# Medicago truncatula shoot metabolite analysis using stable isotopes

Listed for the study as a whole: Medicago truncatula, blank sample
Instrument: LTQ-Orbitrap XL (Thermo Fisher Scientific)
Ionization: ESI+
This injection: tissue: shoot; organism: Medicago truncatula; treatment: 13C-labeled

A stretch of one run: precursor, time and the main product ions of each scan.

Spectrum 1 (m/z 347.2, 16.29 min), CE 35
{"Mz": [117.1, 135.0, 136.0, 301.2, 302.1, 329.2], "relInt": [4.62, 100.00, 3.26, 1.37, 1.37, 2.83]}

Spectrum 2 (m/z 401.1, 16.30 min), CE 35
{"Mz": [126.0, 144.1, 145.1, 146.0, 311.2, 312.3, 313.4, 355.1, 356.2, 382.2, 383.3], "relInt": [4.56, 100.00, 5.95, 2.16, 4.83, 50.88, 2.15, 4.70, 13.42, 2.70, 9.44]}

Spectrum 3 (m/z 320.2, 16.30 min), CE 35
{"Mz": [117.0, 135.0, 136.1, 157.2, 169.9, 170.9, 236.5, 237.4, 258.4, 259.2, 273.9, 291.4, 300.9, 302.0, 302.9, 311.2, 320.5], "relInt": [1.72, 100.00, 5.24, 3.04, 4.15, 2.19, 3.41, 6.06, 2.69, 2.66, 1.15, 1.84, 1.73, 11.44, 35.94, 3.66, 1.14]}

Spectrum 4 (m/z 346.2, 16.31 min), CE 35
{"Mz": [117.1, 135.0, 136.1, 300.0, 327.7, 328.3, 329.1, 336.9], "relInt": [3.86, 100.00, 2.71, 1.45, 1.50, 3.76, 1.23, 1.28]}

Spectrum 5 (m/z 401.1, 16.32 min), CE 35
{"Mz": [126.0, 144.1, 145.2, 146.1, 310.4, 311.2, 312.2, 313.3, 314.3, 354.1, 355.3, 356.2, 357.4, 381.3, 382.3, 383.3], "relInt": [4.29, 100.00, 8.72, 3.08, 1.05, 9.68, 43.87, 4.48, 1.35, 1.54, 5.80, 12.17, 1.25, 1.50, 4.37, 8.04]}

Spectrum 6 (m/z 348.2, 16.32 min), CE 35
{"Mz": [117.0, 135.0, 136.1, 302.2, 303.0], "relInt": [2.29, 100.00, 4.02, 1.87, 1.45]}

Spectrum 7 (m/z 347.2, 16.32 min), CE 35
{"Mz": [117.1, 135.0, 136.1, 301.8, 329.1, 330.3], "relInt": [3.43, 100.00, 3.87, 1.72, 2.48, 1.22]}

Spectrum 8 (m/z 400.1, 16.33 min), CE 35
{"Mz": [126.1, 144.0, 145.1, 146.1, 310.2, 311.2, 312.3, 313.3, 354.2, 355.2, 356.2, 381.2, 382.3], "relInt": [4.67, 100.00, 3.59, 1.21, 3.61, 21.11, 33.67, 1.83, 4.04, 11.16, 3.20, 3.27, 9.09]}

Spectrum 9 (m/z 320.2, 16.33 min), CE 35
{"Mz": [117.0, 135.1, 136.2, 157.1, 169.1, 170.0, 170.7, 236.9, 237.7, 252.9, 258.4, 259.1, 275.2, 301.1, 302.1, 302.9, 310.6, 311.5], "relInt": [1.91, 100.00, 6.40, 2.81, 1.47, 3.80, 4.54, 8.58, 4.81, 2.24, 5.46, 2.71, 1.39, 2.85, 13.93, 33.33, 1.43, 3.47]}

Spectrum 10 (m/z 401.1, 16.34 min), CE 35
{"Mz": [126.1, 144.0, 145.0, 146.0, 310.4, 311.4, 312.2, 313.2, 354.2, 355.2, 356.2, 357.2, 381.4, 382.2, 383.2], "relInt": [3.95, 100.00, 6.46, 2.95, 1.29, 11.19, 43.31, 3.50, 1.59, 5.64, 12.38, 1.15, 1.92, 3.99, 6.46]}

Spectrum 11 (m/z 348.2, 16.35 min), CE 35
{"Mz": [117.1, 135.0, 136.1, 301.3, 302.5, 330.2, 331.1], "relInt": [4.11, 100.00, 5.17, 1.94, 2.31, 1.34, 1.02]}

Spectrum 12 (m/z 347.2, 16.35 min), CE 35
{"Mz": [117.0, 135.0, 136.1, 301.2, 329.2, 330.1], "relInt": [2.73, 100.00, 4.80, 2.26, 3.67, 1.07]}

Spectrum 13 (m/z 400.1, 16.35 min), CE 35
{"Mz": [126.1, 144.1, 145.1, 310.4, 311.2, 312.2, 313.2, 354.3, 355.3, 356.3, 381.2, 382.2], "relInt": [4.40, 100.00, 4.66, 3.73, 18.63, 33.69, 1.77, 5.22, 11.02, 3.62, 3.81, 8.04]}

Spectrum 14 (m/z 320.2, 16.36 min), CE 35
{"Mz": [117.1, 135.1, 136.1, 157.0, 169.9, 170.9, 236.8, 237.9, 253.7, 258.9, 273.7, 290.3, 291.3, 301.4, 302.2, 302.8, 304.4, 311.3], "relInt": [1.34, 100.00, 5.29, 2.51, 3.69, 1.69, 6.93, 1.95, 1.35, 4.35, 1.13, 1.11, 1.42, 8.00, 14.97, 30.76, 2.31, 5.62]}

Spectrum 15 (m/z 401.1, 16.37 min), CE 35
{"Mz": [126.0, 144.1, 145.1, 146.1, 195.2, 311.4, 312.2, 313.2, 354.2, 355.2, 356.2, 381.4, 382.2, 383.2], "relInt": [4.19, 100.00, 7.25, 3.22, 1.32, 10.93, 39.82, 3.61, 1.45, 4.11, 8.93, 1.79, 3.83, 6.45]}

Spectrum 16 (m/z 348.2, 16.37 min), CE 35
{"Mz": [117.1, 135.1, 136.1, 302.0, 303.0, 330.3], "relInt": [3.02, 100.00, 4.07, 2.35, 1.11, 2.02]}

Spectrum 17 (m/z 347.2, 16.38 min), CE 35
{"Mz": [116.9, 135.1, 136.2, 301.9, 329.3, 330.4], "relInt": [3.22, 100.00, 4.23, 1.63, 3.53, 1.47]}

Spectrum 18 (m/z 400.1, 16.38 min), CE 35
{"Mz": [126.1, 144.1, 145.1, 146.2, 310.4, 311.3, 312.2, 313.2, 354.3, 355.2, 356.3, 381.2, 382.2], "relInt": [4.52, 100.00, 3.83, 1.22, 4.61, 18.63, 31.35, 1.07, 6.50, 8.84, 3.12, 3.84, 8.45]}

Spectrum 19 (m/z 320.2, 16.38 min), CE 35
{"Mz": [117.0, 135.1, 136.1, 157.1, 169.9, 236.3, 237.2, 276.4, 290.5, 300.6, 301.2, 302.1, 303.0, 311.0], "relInt": [1.86, 100.00, 7.54, 1.60, 1.23, 1.16, 1.46, 1.34, 1.70, 1.41, 1.86, 21.20, 28.37, 2.65]}

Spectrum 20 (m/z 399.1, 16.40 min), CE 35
{"Mz": [126.1, 144.0, 145.1, 146.1, 311.2, 312.3, 313.2, 314.3, 354.5, 355.2, 356.2, 381.2, 382.3, 383.2, 384.3], "relInt": [4.60, 100.00, 7.63, 2.91, 9.63, 42.19, 3.34, 1.04, 2.69, 5.65, 11.24, 1.08, 3.91, 6.59, 1.37]}

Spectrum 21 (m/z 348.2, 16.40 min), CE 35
{"Mz": [117.1, 135.0, 136.1, 301.9, 303.1, 329.5, 330.2, 331.1], "relInt": [3.37, 100.00, 4.29, 1.69, 1.65, 1.95, 4.63, 1.43]}

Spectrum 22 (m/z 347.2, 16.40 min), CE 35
{"Mz": [117.1, 135.1, 136.1, 300.6, 301.6, 302.4, 305.2, 328.6, 329.4, 338.2], "relInt": [2.80, 100.00, 2.84, 1.72, 2.97, 1.30, 1.09, 2.54, 8.95, 1.26]}

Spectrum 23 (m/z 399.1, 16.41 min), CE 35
{"Mz": [126.0, 144.0, 145.0, 146.1, 310.4, 311.2, 312.2, 313.3, 354.2, 355.2, 356.3, 381.3, 382.2, 383.2], "relInt": [4.68, 100.00, 3.42, 1.22, 4.43, 20.47, 34.62, 1.51, 7.95, 10.64, 2.94, 5.47, 8.89, 1.21]}

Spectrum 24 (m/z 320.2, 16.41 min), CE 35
{"Mz": [117.2, 135.0, 136.1, 157.1, 252.4, 256.8, 274.4, 276.2, 290.4, 291.4, 296.9, 299.2, 301.2, 302.5, 304.2, 305.3, 310.9, 311.8], "relInt": [2.26, 100.00, 5.59, 1.98, 1.31, 1.25, 1.50, 1.29, 2.77, 2.35, 1.29, 1.20, 3.83, 55.62, 1.55, 1.18, 4.31, 2.09]}

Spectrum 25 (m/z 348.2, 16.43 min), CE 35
{"Mz": [117.0, 135.0, 136.1, 162.6, 180.1, 185.1, 285.2, 287.8, 289.2, 301.3, 302.2, 303.2, 312.1, 313.2, 329.1, 330.2, 331.3, 338.6], "relInt": [2.63, 100.00, 7.09, 2.21, 1.20, 1.91, 1.37, 1.60, 1.71, 3.30, 1.60, 2.20, 1.73, 2.24, 14.69, 16.80, 11.30, 1.41]}

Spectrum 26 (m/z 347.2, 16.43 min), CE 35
{"Mz": [117.1, 135.0, 136.1, 162.6, 179.2, 186.1, 231.1, 300.4, 301.2, 302.0, 303.3, 311.3, 318.8, 328.5, 329.2, 330.2, 337.6, 338.4], "relInt": [4.04, 100.00, 3.17, 1.97, 1.86, 2.09, 2.29, 1.75, 1.90, 2.21, 1.63, 2.53, 2.20, 6.38, 25.37, 3.75, 4.67, 1.44]}

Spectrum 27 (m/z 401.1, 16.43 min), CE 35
{"Mz": [126.1, 144.1, 145.1, 146.1, 311.4, 312.2, 313.2, 354.2, 355.2, 356.2, 382.2, 383.2], "relInt": [5.01, 100.00, 4.37, 1.90, 10.75, 47.56, 1.72, 3.07, 6.26, 12.68, 5.83, 11.85]}

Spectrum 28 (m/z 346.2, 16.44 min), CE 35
{"Mz": [135.1, 161.0, 178.2, 186.2, 230.3, 231.1, 274.3, 275.2, 286.0, 292.3, 293.2, 299.1, 300.1, 310.0, 311.2, 328.2, 329.1, 337.1], "relInt": [100.00, 5.36, 10.05, 41.75, 5.39, 49.51, 6.01, 21.85, 9.25, 9.68, 24.93, 5.80, 9.27, 6.95, 6.77, 71.73, 13.94, 8.89]}

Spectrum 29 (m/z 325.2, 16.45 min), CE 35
{"Mz": [157.1, 158.1, 191.1, 266.9, 269.2, 275.2, 279.1, 280.2, 281.3, 282.2, 284.1, 289.1, 296.4, 297.2, 307.1, 308.4, 315.9, 316.8], "relInt": [100.00, 9.87, 5.46, 6.05, 4.28, 5.06, 30.54, 6.52, 4.21, 6.42, 4.77, 4.88, 4.46, 5.78, 47.53, 8.28, 7.60, 4.42]}

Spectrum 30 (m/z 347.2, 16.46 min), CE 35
{"Mz": [117.0, 135.1, 162.4, 163.1, 179.2, 186.2, 231.1, 275.3, 287.2, 288.2, 293.1, 300.1, 301.0, 311.2, 329.1, 330.0, 337.5, 338.4], "relInt": [3.11, 100.00, 3.05, 4.11, 3.67, 3.54, 5.32, 2.39, 4.73, 2.21, 2.76, 4.64, 7.12, 7.69, 70.12, 8.00, 2.74, 2.95]}

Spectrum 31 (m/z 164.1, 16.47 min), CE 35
{"Mz": [73.1, 74.1, 117.0, 118.0, 120.1, 146.0], "relInt": [1.11, 1.22, 94.24, 13.24, 2.20, 100.00]}

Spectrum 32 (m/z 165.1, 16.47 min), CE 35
{"Mz": [74.1, 118.0, 121.0, 123.1, 137.1, 147.0, 156.0], "relInt": [1.51, 100.00, 3.10, 1.07, 1.53, 98.44, 1.79]}

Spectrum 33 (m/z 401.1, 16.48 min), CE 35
{"Mz": [126.0, 144.1, 145.1, 146.0, 311.2, 312.2, 313.3, 338.3, 354.2, 355.3, 356.3, 382.3, 383.3, 384.3, 391.6, 392.4], "relInt": [3.53, 100.00, 4.45, 1.81, 3.25, 51.03, 1.99, 1.30, 7.35, 8.92, 16.89, 6.72, 20.62, 1.91, 1.21, 1.22]}

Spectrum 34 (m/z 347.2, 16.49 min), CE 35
{"Mz": [135.1, 163.1, 179.1, 186.2, 231.1, 275.3, 293.3, 300.4, 301.2, 302.1, 310.4, 311.3, 312.2, 328.3, 329.3, 330.2, 331.2, 338.2], "relInt": [100.00, 6.51, 7.12, 10.02, 16.44, 7.21, 8.70, 8.44, 16.16, 8.26, 8.37, 9.80, 11.31, 58.98, 87.16, 81.64, 8.91, 9.81]}

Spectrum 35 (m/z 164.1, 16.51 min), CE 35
{"Mz": [73.1, 108.1, 117.0, 118.1, 120.2, 121.1, 136.1, 143.3, 146.0, 147.1, 152.3, 154.9], "relInt": [1.11, 1.07, 83.79, 13.06, 2.01, 1.04, 1.50, 1.27, 100.00, 1.14, 1.73, 1.65]}

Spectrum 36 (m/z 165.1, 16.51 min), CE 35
{"Mz": [74.1, 118.1, 119.1, 121.1, 123.1, 124.2, 137.1, 144.0, 147.0, 148.2, 153.1, 155.8], "relInt": [2.10, 91.94, 1.02, 3.04, 1.55, 1.70, 3.25, 1.19, 100.00, 1.43, 1.10, 4.15]}

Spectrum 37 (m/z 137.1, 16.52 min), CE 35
{"Mz": [81.1, 90.0, 91.0, 95.0, 109.0, 116.3, 119.0, 120.0, 124.8, 127.8], "relInt": [3.49, 100.00, 4.69, 4.51, 4.03, 1.36, 4.53, 6.45, 1.26, 1.31]}

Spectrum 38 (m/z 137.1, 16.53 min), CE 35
{"Mz": [81.0, 89.0, 90.0, 91.0, 95.1, 109.0, 110.0, 115.4, 116.2, 117.2, 118.2, 119.0, 120.0, 124.3, 125.2, 126.3, 127.1, 128.3], "relInt": [5.71, 29.93, 100.00, 15.06, 5.89, 6.26, 1.92, 2.78, 1.93, 5.02, 2.77, 9.36, 7.18, 3.26, 2.69, 4.62, 2.50, 2.33]}

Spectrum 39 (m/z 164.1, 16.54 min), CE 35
{"Mz": [73.0, 107.1, 108.2, 117.0, 118.1, 120.1, 121.1, 136.0, 143.0, 143.7, 146.0, 147.0, 152.2, 154.9, 163.8], "relInt": [1.36, 1.16, 1.79, 90.58, 13.53, 2.87, 1.38, 2.31, 1.74, 1.32, 100.00, 2.02, 1.59, 4.28, 2.60]}

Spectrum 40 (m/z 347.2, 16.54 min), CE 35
{"Mz": [135.1, 185.4, 264.4, 283.1, 285.5, 293.1, 300.5, 301.3, 302.2, 304.6, 305.9, 311.3, 312.4, 329.2, 330.2, 331.3, 337.5, 338.2], "relInt": [47.71, 2.94, 2.74, 3.16, 2.83, 2.86, 5.36, 12.51, 3.95, 3.87, 3.59, 9.72, 3.16, 100.00, 6.63, 3.03, 3.52, 6.00]}

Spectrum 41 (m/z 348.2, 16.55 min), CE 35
{"Mz": [113.1, 135.1, 136.1, 163.1, 242.6, 284.2, 285.2, 289.3, 301.3, 302.3, 303.2, 304.3, 312.2, 316.9, 330.2, 331.4, 339.1, 339.9], "relInt": [2.17, 40.67, 3.75, 3.37, 2.30, 2.10, 4.01, 2.35, 4.41, 7.24, 5.65, 3.32, 11.70, 2.20, 100.00, 8.02, 5.33, 3.03]}

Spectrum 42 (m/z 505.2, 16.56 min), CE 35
{"Mz": [146.2, 206.2, 207.3, 208.2, 224.2, 257.3, 308.3, 324.7, 325.3, 343.1, 416.4, 442.3, 443.5, 459.2, 460.3, 469.2, 487.3, 488.5], "relInt": [5.67, 20.46, 2.07, 21.50, 7.14, 1.90, 1.26, 8.69, 100.00, 16.05, 1.11, 1.04, 1.51, 2.13, 1.66, 1.88, 9.65, 1.29]}

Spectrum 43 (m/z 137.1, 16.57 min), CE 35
{"Mz": [81.0, 89.0, 90.0, 91.0, 93.0, 95.0, 109.1, 115.3, 116.2, 117.2, 118.1, 119.0, 120.0, 124.1, 125.1, 126.2, 128.3, 135.2], "relInt": [6.79, 29.57, 100.00, 17.49, 1.57, 5.37, 4.24, 3.07, 1.71, 2.60, 3.54, 9.52, 7.13, 3.07, 2.37, 4.00, 1.73, 1.44]}

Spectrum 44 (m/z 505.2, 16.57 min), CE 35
{"Mz": [146.1, 206.1, 208.2, 224.2, 257.3, 308.2, 325.3, 343.2, 459.1, 460.2, 469.4, 473.1, 486.6, 487.3, 495.9], "relInt": [3.50, 19.51, 17.52, 8.47, 1.00, 1.03, 100.00, 16.05, 2.03, 1.44, 1.51, 1.27, 3.22, 8.01, 1.76]}

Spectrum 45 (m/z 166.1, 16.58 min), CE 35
{"Mz": [120.0, 124.1, 125.0, 145.4, 148.1, 149.0, 154.2, 156.8], "relInt": [100.00, 3.69, 1.98, 1.70, 2.84, 4.81, 1.28, 1.45]}

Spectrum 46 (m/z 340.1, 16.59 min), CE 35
{"Mz": [295.2, 305.3, 321.8, 322.9], "relInt": [1.06, 14.47, 3.56, 100.00]}

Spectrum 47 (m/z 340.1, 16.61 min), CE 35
{"Mz": [305.1, 321.6, 322.9], "relInt": [11.94, 2.41, 100.00]}

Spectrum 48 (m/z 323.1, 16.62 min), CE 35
{"Mz": [277.1, 278.4, 305.1, 313.4], "relInt": [1.68, 1.11, 100.00, 1.35]}

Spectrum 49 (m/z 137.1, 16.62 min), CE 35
{"Mz": [81.0, 90.0, 91.0, 95.0, 109.0, 118.9, 120.0, 125.2], "relInt": [3.71, 100.00, 5.04, 4.77, 2.52, 4.10, 7.09, 1.16]}

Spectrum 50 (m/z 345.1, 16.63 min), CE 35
{"Mz": [135.2, 156.1, 184.1, 208.3, 212.1, 229.2, 230.0, 236.2, 237.3, 238.3, 288.0, 299.3, 301.2, 309.2, 326.5, 327.2, 328.3, 335.9], "relInt": [2.63, 98.24, 4.27, 3.25, 17.44, 2.93, 17.97, 2.41, 4.59, 3.34, 2.57, 3.84, 5.88, 3.28, 14.71, 100.00, 3.74, 4.62]}

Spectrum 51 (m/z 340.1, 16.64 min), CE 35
{"Mz": [305.2, 321.5, 322.9], "relInt": [12.81, 1.76, 100.00]}

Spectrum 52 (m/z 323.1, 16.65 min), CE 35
{"Mz": [276.5, 277.2, 305.1, 314.3], "relInt": [1.28, 1.10, 100.00, 1.02]}

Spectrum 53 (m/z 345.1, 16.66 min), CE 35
{"Mz": [156.0, 184.0, 212.0, 230.0, 236.2, 237.2, 238.2, 255.2, 281.2, 299.2, 300.2, 301.3, 308.4, 309.3, 326.4, 327.1, 328.0, 336.5], "relInt": [100.00, 2.78, 20.32, 17.68, 2.06, 4.23, 1.93, 1.81, 2.19, 2.45, 2.22, 2.97, 1.93, 2.91, 14.16, 94.48, 2.64, 2.19]}

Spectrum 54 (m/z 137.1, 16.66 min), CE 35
{"Mz": [81.0, 90.0, 91.0, 95.0, 109.1, 118.4, 119.1, 120.0, 125.1], "relInt": [3.69, 100.00, 4.15, 5.89, 2.64, 1.02, 3.53, 6.11, 1.52]}

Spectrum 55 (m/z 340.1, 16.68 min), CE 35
{"Mz": [294.1, 305.2, 321.4, 322.9], "relInt": [1.21, 12.54, 1.42, 100.00]}

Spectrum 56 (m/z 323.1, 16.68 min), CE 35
{"Mz": [305.1], "relInt": [100.00]}

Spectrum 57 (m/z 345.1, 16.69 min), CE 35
{"Mz": [156.0, 184.0, 198.0, 212.1, 229.1, 230.1, 236.1, 237.2, 238.3, 255.1, 299.2, 301.2, 315.0, 326.4, 327.2, 328.1, 335.6, 344.8], "relInt": [100.00, 5.42, 2.42, 20.53, 2.77, 22.46, 2.13, 2.82, 2.15, 2.38, 3.11, 2.23, 2.60, 15.04, 97.41, 2.94, 3.54, 2.91]}

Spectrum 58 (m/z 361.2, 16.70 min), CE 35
{"Mz": [139.0, 225.1, 236.0, 237.0, 251.2, 253.9, 255.1, 310.0, 317.2, 318.2, 319.2, 326.6, 327.4, 328.0, 331.2, 344.5, 345.2, 346.0], "relInt": [5.54, 4.09, 3.66, 2.70, 4.78, 4.81, 6.29, 20.25, 4.48, 19.75, 16.22, 3.75, 27.22, 100.00, 2.75, 13.48, 38.72, 58.98]}

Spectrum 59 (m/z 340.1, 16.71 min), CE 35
{"Mz": [294.3, 295.3, 305.2, 308.8, 322.2, 322.9], "relInt": [1.49, 1.44, 14.51, 1.76, 13.18, 100.00]}

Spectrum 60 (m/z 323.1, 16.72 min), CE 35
{"Mz": [276.4, 305.1, 306.2], "relInt": [1.42, 100.00, 1.15]}
